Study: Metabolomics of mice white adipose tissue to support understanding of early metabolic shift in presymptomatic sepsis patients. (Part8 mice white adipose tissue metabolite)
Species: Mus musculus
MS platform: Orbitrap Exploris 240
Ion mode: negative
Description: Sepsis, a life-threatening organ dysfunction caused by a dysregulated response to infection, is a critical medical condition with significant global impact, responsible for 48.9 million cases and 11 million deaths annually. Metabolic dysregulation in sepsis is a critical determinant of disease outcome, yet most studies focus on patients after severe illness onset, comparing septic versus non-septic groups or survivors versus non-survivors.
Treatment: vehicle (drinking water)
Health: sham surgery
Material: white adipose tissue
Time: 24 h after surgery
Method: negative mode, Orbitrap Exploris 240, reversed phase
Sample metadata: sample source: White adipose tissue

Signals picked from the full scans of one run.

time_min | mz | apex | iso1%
6.62 | 146.935 | 3.4e4 | -
6.62 | 257.049 | 3.4e4 | -
6.62 | 216.863 | 3.2e4 | -
6.62 | 227.902 | 2.9e4 | -
6.63 | 234.924 | 1.3e5 | -
6.63 | 133.907 | 9.1e4 | -
6.63 | 245.887 | 6.6e4 | -
6.63 | 204.897 | 4.7e4 | -
6.64 | 169.925 | 1.1e5 | -
6.64 | 114.918 | 3.1e4 | -
6.64 | 330.827 | 2.8e4 | -
6.65 | 235.858 | 8.5e4 | -
6.65 | 318.798 | 6.1e4 | -
6.65 | 220.896 | 5.4e4 | -
6.65 | 556.720 | 4.4e4 | -
6.65 | 224.909 | 3.5e4 | -
6.66 | 159.066 | 5.3e4 | -
6.66 | 312.851 | 4.6e4 | -
6.66 | 309.857 | 3.6e4 | -
6.67 | 178.880 | 6.0e4 | -
6.67 | 150.876 | 5.7e4 | -
6.67 | 214.867 | 4.8e4 | -
6.70 | 243.171 | 7.5e4 | -
6.70 | 270.971 | 5.4e4 | -
6.71 | 330.204 | 9.4e4 | -
6.71 | 151.884 | 6.1e4 | -
6.71 | 295.112 | 5.9e4 | -
6.71 | 250.884 | 5.4e4 | -
6.71 | 134.914 | 3.0e4 | -
6.73 | 206.855 | 5.0e4 | -
6.73 | 261.864 | 3.1e4 | -
6.74 | 136.984 | 2.9e4 | -
6.75 | 121.029 | 1.2e5 | -
6.75 | 174.865 | 4.4e4 | -
6.75 | 226.892 | 4.2e4 | -
6.76 | 163.929 | 9.5e4 | -
6.76 | 401.241 | 5.0e4 | -
6.76 | 452.238 | 4.7e4 | -
6.76 | 374.222 | 3.4e4 | -
6.76 | 94.917 | 2.9e4 | -
